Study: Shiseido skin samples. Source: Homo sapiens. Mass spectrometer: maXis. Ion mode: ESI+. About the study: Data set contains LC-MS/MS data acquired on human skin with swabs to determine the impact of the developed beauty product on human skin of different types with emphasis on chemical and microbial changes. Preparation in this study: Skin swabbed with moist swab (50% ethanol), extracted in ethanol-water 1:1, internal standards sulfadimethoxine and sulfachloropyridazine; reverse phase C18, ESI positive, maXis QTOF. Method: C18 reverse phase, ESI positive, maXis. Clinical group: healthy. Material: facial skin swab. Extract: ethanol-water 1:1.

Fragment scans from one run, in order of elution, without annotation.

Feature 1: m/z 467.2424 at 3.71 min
89.0598 268
90.0645 287
95.0502 439
107.0712 466
122.0815 265
133.0850 980
134.0650 244
144.0734 609
177.1156 549
215.0751 314
232.1283 295
239.1441 373
277.1082 252
304.1476 271
306.1303 227
321.3838 273
349.1357 219
359.2156 222
372.1949 217
393.8725 287
403.7130 341
419.2225 349
421.1525 303
425.1364 222
427.1580 252
446.8600 282
447.2565 290
461.9307 319
465.2499 999

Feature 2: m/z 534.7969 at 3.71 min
103.0741 999
147.1019 571
168.1076 840
191.0681 840
196.1327 595
225.0817 595
247.0686 634
262.0924 587
285.0659 507
294.1730 666
295.8363 983
316.1302 840
321.0527 507
327.1246 523
347.1913 714
351.3568 880
352.8586 888
354.1176 571
363.1365 539
364.8480 904
370.3919 698
371.2467 626
384.3038 698
392.8185 523
412.3678 626
423.2057 516
464.8670 507
491.2969 539
502.7836 619
505.5007 611
509.9951 682
520.8315 840
526.9862 642
532.3618 658
533.2285 666
533.2687 547

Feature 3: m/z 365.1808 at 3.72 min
117.0901 658
153.0539 427
165.0249 421
167.0662 670
178.0608 549
190.0405 289
196.0943 474
203.1749 306
207.0942 300
211.0927 370
225.1132 323
226.9668 220
231.0581 162
233.0658 520
261.8794 531
264.9898 370
268.1200 231
291.1135 323
291.1664 647
293.0530 173
305.0757 543
310.8693 578
323.1811 318
327.1399 225
332.1534 381
339.2106 474
340.2534 502
344.0996 537
345.2958 283
347.1764 277
347.2181 364
348.2465 329
348.3709 260
350.1825 300
363.1680 791
363.2122 999

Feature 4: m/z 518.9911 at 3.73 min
163.1521 195
165.0993 160
171.0368 133
172.0541 213
182.1026 206
202.1029 122
230.1748 129
236.9009 197
248.9199 118
274.8951 117
291.0715 188
300.8394 159
312.0841 115
377.0287 129
411.0686 122
413.9284 199
414.7644 171
418.4822 171
425.9904 129
451.4918 188
451.5149 237
473.2010 117
481.2654 120
484.3105 118
494.6516 246
498.4905 961
498.9940 160
507.4236 155
507.4972 999
508.0106 199
508.5361 197
515.8676 146
516.2636 204
516.5072 184
517.1646 118
517.3028 168

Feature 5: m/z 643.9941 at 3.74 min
153.0514 532
187.0703 419
189.1249 392
207.0664 999
211.0703 575
221.0517 430
272.1451 397
279.0644 441
302.1927 387
306.8664 585
321.0345 537
323.0822 467
351.2271 360
372.0510 430
389.1074 575
410.8225 473
414.0471 628
425.1265 424
443.1895 441
451.1500 505
463.0659 467
509.1594 462
514.5351 371
527.6736 446
536.9809 392
566.1684 414
574.6680 435
582.3240 526
604.6939 387
609.2200 360
609.7383 371
624.6927 446
625.1850 591
626.7888 392
629.7012 542
642.4555 392

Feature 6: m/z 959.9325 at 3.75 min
152.0409 455
181.0436 601
193.0826 999
199.0749 506
227.1045 512
312.9993 474
315.1246 563
346.1281 480
373.9676 506
386.8949 449
387.0863 461
417.1621 575
506.2263 777
521.1652 531
528.1040 695
543.2871 455
545.3333 487
560.3264 626
570.1302 436
700.2529 468
727.2095 607
729.1007 575
752.2606 544
755.8805 493
787.9529 588
807.9149 474
817.1675 594
830.2118 563
841.4395 461
852.1642 607
877.3499 442
879.8962 436
887.0897 512
892.9833 474
955.1261 524
957.9878 468

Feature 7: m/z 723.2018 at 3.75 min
88.0522 626
133.0892 999
177.1133 601
178.1156 383
179.1077 626
181.0464 441
252.9818 359
283.1832 359
285.1781 519
295.1833 577
298.0516 398
301.1153 616
317.1886 398
330.9069 422
331.1125 824
370.1362 364
381.1567 475
391.1715 407
401.3829 427
404.0919 436
443.1013 373
500.3038 470
518.2968 708
525.1609 529
547.3217 504
549.1393 427
561.7186 364
581.1343 504
621.0845 422
622.0643 524
670.5967 393
686.7942 475
692.7662 432
719.7313 504
720.2060 461
720.4208 475

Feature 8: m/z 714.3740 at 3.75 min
133.0843 999
178.1124 398
183.0685 210
199.0732 213
219.1191 262
232.0799 213
233.0098 249
249.1142 233
258.0882 226
259.0040 236
286.0381 307
309.1919 275
311.1982 217
320.1268 333
324.9328 220
338.1101 242
382.1312 310
386.0685 220
386.1527 213
391.2056 236
426.3029 450
428.2456 217
432.4225 220
437.0346 255
447.1708 281
450.8683 401
480.8009 330
520.7689 281
524.6846 259
561.6488 213
575.3709 259
616.7952 252
640.3987 343
663.1101 298
684.2349 213
712.4185 262

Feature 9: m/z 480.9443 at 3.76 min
87.0419 268
89.0564 770
111.0690 131
123.0424 141
133.0841 999
135.0991 158
177.1128 572
188.0990 182
199.1202 193
202.1206 114
221.1353 340
230.1464 137
259.0786 120
264.1303 128
265.1568 150
283.1741 199
305.1324 126
316.3356 171
330.1073 126
332.8626 158
345.6551 117
353.2060 119
378.4525 203
388.0086 149
408.4045 134
429.1115 146
442.8072 114
446.8651 141
451.8417 144
455.0000 116
461.2530 170
461.5031 224
464.1475 146
478.9075 119
479.2549 150
479.3006 211

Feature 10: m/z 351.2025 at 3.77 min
131.1037 202
163.1101 235
170.0968 174
173.1531 133
207.0678 245
211.1057 245
211.1359 133
212.1094 197
231.1022 186
238.9426 102
239.0538 123
251.1183 186
261.9123 273
284.0310 194
287.0346 158
289.1049 217
291.1115 189
293.1770 153
307.1146 120
315.1870 138
320.1057 164
324.0633 156
324.2255 54
324.8553 230
325.1004 41
329.8924 294
332.9353 181
334.2078 273
338.0656 59
338.4072 92
349.1976 999

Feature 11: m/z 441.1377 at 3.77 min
133.0871 486
163.8357 97
173.1184 594
175.0756 999
209.0723 497
227.0148 400
236.8700 524
256.0245 367
277.2432 243
280.9123 551
315.0918 432
327.1912 238
339.1295 216
361.3659 459
365.2183 459
369.4169 421
376.8668 97
378.6701 654
381.1809 632
385.1646 178
393.2242 221
401.1723 508
406.2321 286
407.2485 216
409.2526 59
410.6888 378
417.1187 373
419.3171 589
426.2211 384
439.2285 443
439.2803 508

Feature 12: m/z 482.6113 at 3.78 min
89.0588 782
99.0453 318
117.0920 999
127.0720 490
130.0356 419
131.0723 535
133.0858 545
137.0592 333
149.0574 429
163.0717 378
177.0167 373
177.1108 747
193.1151 328
203.1141 378
215.1591 328
220.1348 429
221.0477 484
229.1547 363
240.1448 495
281.0394 484
283.1738 928
310.9080 429
333.2955 338
334.8711 404
345.0782 525
363.2155 439
372.1892 378
379.2180 318
393.2018 363
402.1066 439
415.6689 389
428.8723 424
446.8609 399
449.2472 454
464.1438 414
465.0169 404

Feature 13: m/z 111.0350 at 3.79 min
87.0022 556
88.0213 999
96.0060 269
97.0270 247

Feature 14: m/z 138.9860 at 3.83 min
84.9578 265
84.9831 101
102.9027 104
102.9680 999
103.0575 50
120.9579 160
120.9789 719
134.0111 146
138.9891 782

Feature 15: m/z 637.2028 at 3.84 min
103.0749 93
182.0943 78
209.0758 128
236.0353 83
257.0824 107
259.0960 106
298.0081 105
325.1112 99
358.1414 104
359.2465 91
407.2138 109
408.1284 103
413.2081 117
420.1254 166
424.1269 79
425.1221 160
436.1317 113
440.1421 999
440.1914 102
441.1342 123
443.0808 87
453.1382 106
454.1513 92
458.1535 100
463.1440 156
466.7498 118
512.2100 86
525.7244 122
558.9481 79
564.7816 127
601.3080 101
611.8113 95
616.0233 90
634.3679 94
635.2065 212
635.4288 96

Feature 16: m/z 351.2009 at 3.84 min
101.0526 110
121.0662 539
151.0495 509
153.0504 423
177.0081 490
181.0705 484
184.1222 355
208.8054 67
269.9097 643
272.1503 619
272.8781 472
278.8617 821
293.0364 429
300.7057 141
323.6735 337
333.2012 515
336.0638 325
336.0996 564
341.2530 527
349.0349 410
349.1953 999

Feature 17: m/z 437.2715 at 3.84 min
101.0589 365
102.0909 461
205.1212 365
209.0833 836
211.0992 406
225.0820 411
233.0612 492
236.0992 299
237.0746 355
262.1372 497
273.2150 304
307.1510 512
317.1030 254
321.1136 380
343.1167 360
351.2138 390
352.8999 254
375.2199 350
377.2304 340
387.1556 355
388.8821 258
393.2780 264
399.0686 380
401.1605 274
410.3024 254
416.2149 426
417.1561 314
417.2437 497
421.0049 406
421.2847 360
426.2182 608
426.9664 644
429.8058 254
435.1674 243
435.2099 319
435.2507 999

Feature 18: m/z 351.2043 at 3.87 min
83.0452 366
184.1248 422
209.0744 715
216.8934 171
257.0884 544
279.1712 471
289.0142 804
289.1855 585
303.1266 674
308.9099 845
317.1856 609
319.8666 999
322.8896 934
330.4019 431
332.8506 422
333.2445 520
344.8830 699
349.2357 479

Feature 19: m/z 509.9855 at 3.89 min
143.1062 374
146.0661 314
153.1299 273
169.1015 311
185.9596 352
223.1005 245
229.9247 320
233.1168 311
247.9324 286
254.1439 390
281.0094 210
281.2188 280
320.0764 226
322.6969 402
340.2196 232
384.0472 248
385.2411 229
395.9870 217
413.1752 210
413.2323 295
420.1527 242
423.0800 204
432.7941 289
433.2530 214
447.6929 506
451.4984 543
475.2255 210
478.1707 330
483.0173 311
493.3145 204
498.4951 358
507.2544 258
507.2988 393
507.4985 999
508.0054 430
508.2985 393

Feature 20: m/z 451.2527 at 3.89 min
102.0924 147
141.0464 227
163.0776 174
169.0924 176
196.0818 198
208.0700 254
225.0803 139
233.0609 216
249.1129 347
251.0902 158
251.1242 163
263.1376 238
295.1497 152
298.1198 200
305.2089 136
309.1655 390
328.8467 243
333.1685 222
335.1803 419
337.1026 248
351.2115 254
368.1752 179
374.2189 214
378.2024 216
387.0821 200
391.2112 134
393.2683 179
396.8575 283
398.8539 211
405.1602 158
405.2762 200
405.8391 224
417.2295 150
449.1468 163
449.2019 275
449.2534 999

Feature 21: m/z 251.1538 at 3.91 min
88.0325 301
133.0612 331
171.0854 603
181.9161 792
193.1241 632
195.0992 349
208.1562 508
211.9897 538
216.0576 408
227.0462 520
232.0511 420
234.9494 999

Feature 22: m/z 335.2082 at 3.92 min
83.0393 136
124.8832 136
137.0634 583
159.0909 310
167.0967 696
227.0422 606
243.0988 416
251.1366 742
261.1472 447
263.1152 500
274.1239 537
277.1764 999
278.1866 681
296.9786 689
300.0081 348
305.1304 492
307.9164 795
315.1661 470
317.2117 439
317.3739 439
333.0917 742

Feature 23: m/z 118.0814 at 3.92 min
100.9960 73
106.4999 191
118.0850 999

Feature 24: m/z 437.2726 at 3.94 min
143.0689 297
159.1178 263
163.0385 189
206.0843 162
210.0882 223
217.0759 148
219.0517 167
224.8944 218
235.1242 164
241.0762 184
276.8949 158
283.0992 155
290.1151 180
291.0132 164
293.1730 151
293.8694 218
311.1837 164
319.2470 178
320.0797 272
322.1337 148
334.0430 205
337.1083 268
343.1382 173
352.9738 207
362.2016 184
376.1750 164
381.2485 178
394.2954 167
396.8490 218
403.2052 160
409.9230 248
410.1298 200
420.2875 153
420.4749 198
435.2683 999
435.3684 160

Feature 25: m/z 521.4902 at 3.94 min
89.0565 300
133.0843 999
173.0943 318
196.0817 380
207.0966 293
245.0738 351
250.9130 326
283.1100 337
294.1039 399
305.1759 329
323.0922 293
328.1750 322
350.0460 293
372.1059 359
385.0928 300
393.2281 296
394.8544 311
401.1109 322
407.1319 293
434.0945 304
457.1187 307
475.1457 695
498.1693 366
498.5027 406
498.5726 340
499.6517 388
501.2771 472
507.2591 304
507.5013 841
508.0088 326
508.9579 399
509.4911 457
516.4911 326
519.2943 399
519.3174 538
519.5000 329

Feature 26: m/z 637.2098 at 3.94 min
133.0826 334
176.1111 330
181.0452 305
197.0479 374
209.0786 319
217.0797 360
221.1146 316
240.1550 374
251.1282 646
257.0694 349
284.8547 432
307.0889 392
323.1082 396
326.2003 334
365.1932 487
382.1567 305
387.2138 316
417.1529 400
419.0867 312
440.1422 999
445.2559 305
471.8089 327
529.3201 439
534.2974 508
557.3052 352
593.1808 316
597.6675 305
603.3519 457
607.2161 360
616.3481 305
620.2061 400
621.3252 621
621.6623 352
622.3312 323
635.2412 349
635.3766 828

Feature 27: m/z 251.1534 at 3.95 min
109.0703 234
115.0038 214
140.0651 295
207.9398 208
214.9142 286
214.9997 211
223.0556 211
234.9502 999
235.0948 78
248.1024 274
249.1495 193

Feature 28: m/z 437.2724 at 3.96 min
123.0814 234
133.0820 244
140.0762 147
161.0575 193
165.1236 237
208.0699 210
246.1048 150
265.1365 200
283.0088 198
287.2225 205
295.0846 224
303.1397 246
316.0610 142
320.1552 159
331.1801 183
337.1356 195
347.8972 171
356.9666 290
361.2103 212
368.8917 249
386.9188 244
400.8325 116
401.2196 212
402.1067 222
403.2065 285
410.1233 244
411.0567 179
416.0809 138
417.0032 123
419.2752 302
420.2450 171
431.0153 162
434.0969 174
435.0048 205
435.2273 659
435.2708 999

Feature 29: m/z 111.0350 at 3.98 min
88.0225 250
90.5223 49
97.5294 186
98.5165 194
99.0114 203
99.5295 999

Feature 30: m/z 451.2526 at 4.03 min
109.0636 287
149.1000 339
181.0863 205
182.0865 225
183.0962 148
189.1147 223
223.0913 194
233.0751 128
246.1559 155
251.1288 325
257.1024 184
261.1859 187
307.0949 300
315.0839 198
318.8443 134
335.1807 999
336.1865 737
337.1405 239
338.1768 187
349.1995 378
356.9106 164
374.9880 175
376.1193 296
376.2159 194
388.0663 148
392.2119 162
393.2294 417
396.8448 184
399.1080 184
433.3778 209
434.3054 143
440.7323 155
448.2624 189
449.2077 419
449.2537 432
449.3114 139
